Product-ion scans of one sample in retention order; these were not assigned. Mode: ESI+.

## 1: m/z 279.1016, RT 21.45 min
{"mz": [195.080, 223.075, 167.085, 149.023, 233.056, 147.100, 179.086, 174.846, 101.125], "intensity": [10000, 9312, 6963, 3335, 1812, 1654, 1650, 1509, 1367]}

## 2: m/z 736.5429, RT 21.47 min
{"mz": [688.396, 688.266, 303.984, 140.834, 122.999, 126.003, 114.856, 202.078], "intensity": [10000, 8867, 8218, 7632, 5928, 5151, 5112, 1710]}

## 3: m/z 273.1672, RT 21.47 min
{"mz": [273.167, 96.922, 112.058, 202.078], "intensity": [10000, 1055, 1022, 244]}

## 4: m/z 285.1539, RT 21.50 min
{"mz": [243.108, 201.060, 159.013, 80.947, 241.092, 285.156, 116.966, 147.109, 165.012, 90.977, 259.856], "intensity": [10000, 8931, 5674, 5151, 1819, 1582, 1567, 1193, 1128, 1040, 1000]}

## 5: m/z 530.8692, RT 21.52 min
{"mz": [490.808, 147.112, 109.060, 437.823, 202.078], "intensity": [10000, 7764, 6670, 6313, 1914]}

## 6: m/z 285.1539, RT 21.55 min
{"mz": [243.107, 201.060, 159.013, 80.947, 285.154, 116.966, 241.092, 90.976], "intensity": [10000, 8535, 5723, 4639, 1648, 1597, 1437, 1331]}

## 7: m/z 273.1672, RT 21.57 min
{"mz": [273.168, 147.101, 178.910, 197.242, 222.987, 241.812, 202.078], "intensity": [10000, 1172, 1030, 991, 877, 863, 252]}

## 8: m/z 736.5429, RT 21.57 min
{"mz": [448.307, 679.904, 384.365, 147.104, 109.891, 202.078], "intensity": [10000, 8354, 8115, 8013, 4836, 1896]}

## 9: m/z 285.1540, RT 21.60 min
{"mz": [243.108, 201.060, 159.013, 80.948, 285.154, 241.092, 116.966, 90.977, 147.106, 214.199, 78.998], "intensity": [10000, 8511, 6157, 5933, 2177, 1833, 1259, 1133, 981, 819, 798]}

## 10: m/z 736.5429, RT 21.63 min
{"mz": [421.820, 614.742, 147.115, 100.899, 87.885, 202.078], "intensity": [10000, 7832, 6533, 4297, 3496, 2185]}

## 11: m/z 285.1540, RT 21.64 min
{"mz": [243.107, 201.060, 159.013, 80.947, 241.091, 285.155, 147.101, 90.977, 116.966, 158.963, 147.114], "intensity": [10000, 8750, 6411, 3718, 1794, 1665, 1332, 1039, 938, 881, 809]}

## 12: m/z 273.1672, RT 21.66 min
{"mz": [273.168, 96.921, 75.003, 117.058, 202.078], "intensity": [10000, 1431, 1078, 995, 280]}

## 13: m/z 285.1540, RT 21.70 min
{"mz": [243.107, 201.060, 159.013, 80.948, 241.092, 116.966, 285.154, 158.964, 208.123, 176.118], "intensity": [10000, 6919, 5752, 4392, 1840, 1661, 1500, 1295, 886, 820]}

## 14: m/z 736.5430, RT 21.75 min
{"mz": [736.544, 295.787, 317.931, 147.104, 276.993, 240.866, 92.939, 202.078], "intensity": [10000, 645, 629, 605, 569, 542, 347, 160]}

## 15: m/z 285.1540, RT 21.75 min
{"mz": [243.107, 201.060, 159.013, 80.947, 241.092, 285.155, 116.965, 90.977, 121.106, 244.782], "intensity": [10000, 8286, 6475, 4438, 1643, 1473, 1268, 1069, 849, 726]}

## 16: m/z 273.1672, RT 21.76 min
{"mz": [273.168, 173.449, 173.430, 85.708, 207.151, 222.312, 225.587, 202.078], "intensity": [10000, 3164, 2939, 1164, 1004, 929, 924, 316]}

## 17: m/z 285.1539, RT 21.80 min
{"mz": [243.107, 201.060, 159.013, 80.947, 116.966, 285.154, 241.093, 90.976, 147.098, 82.944, 109.011, 91.920, 129.031], "intensity": [10000, 7627, 6748, 4912, 1782, 1443, 1270, 1115, 903, 870, 803, 786, 676]}

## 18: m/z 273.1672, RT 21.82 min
{"mz": [273.168, 173.432, 173.446, 61.387, 154.119, 56.484, 147.263, 57.841, 94.589, 71.494, 202.078], "intensity": [10000, 2295, 1509, 1105, 1094, 1064, 1050, 1033, 1030, 899, 272]}

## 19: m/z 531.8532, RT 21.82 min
{"mz": [490.811, 147.104, 489.816, 471.801, 472.799, 368.281, 113.098, 354.266, 81.938, 202.078], "intensity": [10000, 7930, 7778, 5811, 5562, 5376, 4646, 4402, 4014, 1416]}

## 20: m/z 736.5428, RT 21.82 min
{"mz": [147.106, 462.372, 147.092, 618.270, 713.114, 215.986, 186.828, 199.181, 202.078], "intensity": [10000, 7935, 7256, 7227, 6743, 6587, 6182, 5454, 2235]}

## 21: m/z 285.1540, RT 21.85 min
{"mz": [243.107, 201.060, 80.947, 159.013, 285.155, 116.966, 241.092, 147.107, 90.977, 143.855, 106.943, 156.069], "intensity": [10000, 7139, 5190, 5132, 1606, 1447, 1361, 1256, 1155, 920, 774, 685]}

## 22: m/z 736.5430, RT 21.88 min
{"mz": [414.863, 304.973, 147.101, 179.109, 174.830, 119.995, 118.973, 92.004, 202.078], "intensity": [10000, 8335, 8232, 7300, 7266, 6719, 5737, 4482, 2717]}

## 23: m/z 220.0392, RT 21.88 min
{"mz": [135.945, 179.000, 153.956, 131.147, 202.078], "intensity": [10000, 8374, 8037, 3096, 525]}

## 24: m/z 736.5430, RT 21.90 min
{"mz": [620.028, 218.957, 125.007, 202.078], "intensity": [10000, 7583, 6079, 2598]}

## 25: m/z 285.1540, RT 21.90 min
{"mz": [243.107, 201.060, 159.013, 80.947, 285.155, 90.977, 116.966, 241.091, 237.173, 158.964], "intensity": [10000, 8076, 6528, 5156, 1665, 1627, 1356, 1223, 908, 887]}

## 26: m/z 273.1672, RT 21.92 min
{"mz": [273.168, 209.030, 237.982, 202.078], "intensity": [10000, 986, 871, 311]}

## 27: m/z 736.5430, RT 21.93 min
{"mz": [147.111, 147.098, 679.046, 212.042, 276.300, 293.036, 89.068, 202.078], "intensity": [10000, 8145, 6514, 6138, 5820, 5811, 2910, 1897]}

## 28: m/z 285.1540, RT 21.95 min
{"mz": [201.060, 243.107, 159.013, 80.948, 285.156, 116.966, 241.092, 90.976, 158.963, 147.104, 265.124, 177.783, 92.953], "intensity": [10000, 9878, 7705, 5488, 2123, 1356, 1300, 1241, 1208, 1191, 1094, 1087, 1006]}

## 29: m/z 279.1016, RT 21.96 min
{"mz": [223.076, 167.085, 195.080, 149.024, 141.966, 63.962, 202.078], "intensity": [10000, 9126, 7998, 4436, 1851, 1505, 408]}

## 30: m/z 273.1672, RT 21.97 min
{"mz": [273.168, 209.060, 74.096, 211.093, 73.968, 202.078], "intensity": [10000, 1023, 963, 864, 793, 249]}

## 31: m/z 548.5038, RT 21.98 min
{"mz": [475.416, 419.353, 167.070, 147.107, 149.060, 247.060, 403.977, 337.908], "intensity": [10000, 9995, 2102, 1407, 1306, 999, 930, 831]}

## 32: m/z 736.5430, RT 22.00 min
{"mz": [736.546, 147.100, 225.926, 552.998, 141.816, 116.842, 202.078], "intensity": [10000, 1015, 890, 876, 657, 583, 256]}

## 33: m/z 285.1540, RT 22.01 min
{"mz": [243.107, 201.060, 159.013, 80.947, 116.966, 241.092, 285.157, 158.964, 216.922, 147.104, 90.976, 78.909, 193.892, 139.818, 268.010], "intensity": [10000, 7251, 6523, 5312, 1993, 1611, 1475, 1448, 978, 897, 896, 846, 807, 800, 792]}

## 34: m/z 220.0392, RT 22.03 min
{"mz": [153.956, 135.945, 147.112, 179.002, 118.942, 160.988, 130.909, 202.078], "intensity": [10000, 8882, 5073, 4656, 4587, 4031, 3252, 465]}

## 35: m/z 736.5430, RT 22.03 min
{"mz": [147.096, 147.109, 310.697, 179.191, 146.815, 113.898, 202.078], "intensity": [10000, 8394, 7378, 6650, 6499, 4612, 2045]}

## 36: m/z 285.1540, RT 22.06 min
{"mz": [80.948, 243.107, 201.060, 159.013, 90.976, 216.922, 241.090, 116.966, 147.104, 202.078], "intensity": [10000, 8076, 6406, 5098, 3879, 3037, 2693, 2064, 1541, 424]}

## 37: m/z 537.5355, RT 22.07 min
{"mz": [537.538, 209.853, 509.735, 100.080, 202.078], "intensity": [10000, 2031, 1801, 1473, 473]}

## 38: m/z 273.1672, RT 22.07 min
{"mz": [273.167, 90.976, 147.117, 147.105, 202.078], "intensity": [10000, 2074, 858, 844, 223]}

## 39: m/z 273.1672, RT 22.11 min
{"mz": [273.168, 90.976, 241.876], "intensity": [10000, 6357, 790]}

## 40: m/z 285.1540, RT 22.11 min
{"mz": [80.947, 216.923, 90.977, 147.100, 201.060, 243.106, 169.838, 83.059, 136.965, 202.078], "intensity": [10000, 4629, 3936, 2798, 2566, 2274, 2013, 1936, 1852, 521]}

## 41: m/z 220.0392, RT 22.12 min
{"mz": [173.437, 147.114, 128.330, 83.421, 158.994, 212.547, 110.330, 77.628], "intensity": [10000, 2091, 1959, 1788, 1755, 1755, 1747, 1691]}

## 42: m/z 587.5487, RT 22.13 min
{"mz": [587.549, 173.439, 99.101, 78.295, 78.696, 202.078], "intensity": [10000, 2927, 1251, 1152, 1085, 370]}

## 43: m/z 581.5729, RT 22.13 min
{"mz": [299.306, 282.280, 281.296, 537.537], "intensity": [10000, 8794, 6538, 3081]}

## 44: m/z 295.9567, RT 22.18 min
{"mz": [90.976, 147.095, 199.241, 147.108, 147.122, 202.078], "intensity": [10000, 8472, 6875, 6396, 5767, 1749]}

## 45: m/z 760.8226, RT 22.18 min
{"mz": [420.886, 575.505, 488.874, 556.861, 624.849, 576.508, 352.899, 430.912, 174.961, 101.005, 92.954], "intensity": [10000, 9766, 8584, 8091, 3088, 3044, 2627, 2266, 1273, 880, 687]}

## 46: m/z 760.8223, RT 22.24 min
{"mz": [575.505, 576.508, 488.871, 420.883, 611.982, 354.897, 169.804, 122.129, 113.943, 118.940, 85.943, 202.078], "intensity": [10000, 2917, 2079, 1699, 1313, 1213, 1001, 973, 855, 808, 627, 430]}

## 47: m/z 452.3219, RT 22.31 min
{"mz": [317.196, 435.298, 452.324, 145.122, 273.170, 316.870, 255.157, 217.106, 384.857, 155.069, 270.214, 384.795, 202.078], "intensity": [10000, 5337, 4375, 4285, 2695, 1931, 1654, 1516, 1472, 1312, 1310, 1247, 416]}

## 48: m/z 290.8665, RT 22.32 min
{"mz": [164.920, 173.435, 173.451, 84.730, 66.491], "intensity": [10000, 2534, 1149, 613, 591]}

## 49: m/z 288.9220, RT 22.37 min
{"mz": [171.138, 90.976, 241.953, 168.964, 202.078], "intensity": [10000, 5732, 1578, 1520, 493]}

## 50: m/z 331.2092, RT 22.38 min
{"mz": [331.209, 80.947, 190.878, 304.895, 148.890, 202.078], "intensity": [10000, 3103, 1785, 1729, 1598, 456]}

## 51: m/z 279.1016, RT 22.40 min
{"mz": [223.076, 195.081, 167.086, 164.921, 80.948, 253.241, 228.790, 61.936, 136.992, 81.963, 202.078], "intensity": [10000, 9844, 9683, 8013, 3779, 1895, 1851, 1714, 1694, 1617, 484]}

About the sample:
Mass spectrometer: Orbitrap ID-X
Method: reverse phase, positive mode, MS/MS without DDA, Orbitrap ID-X
Run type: pooled QC
Study: Komagataella phaffii lipids RP IDX
Keywords: yeast, RP, lipids
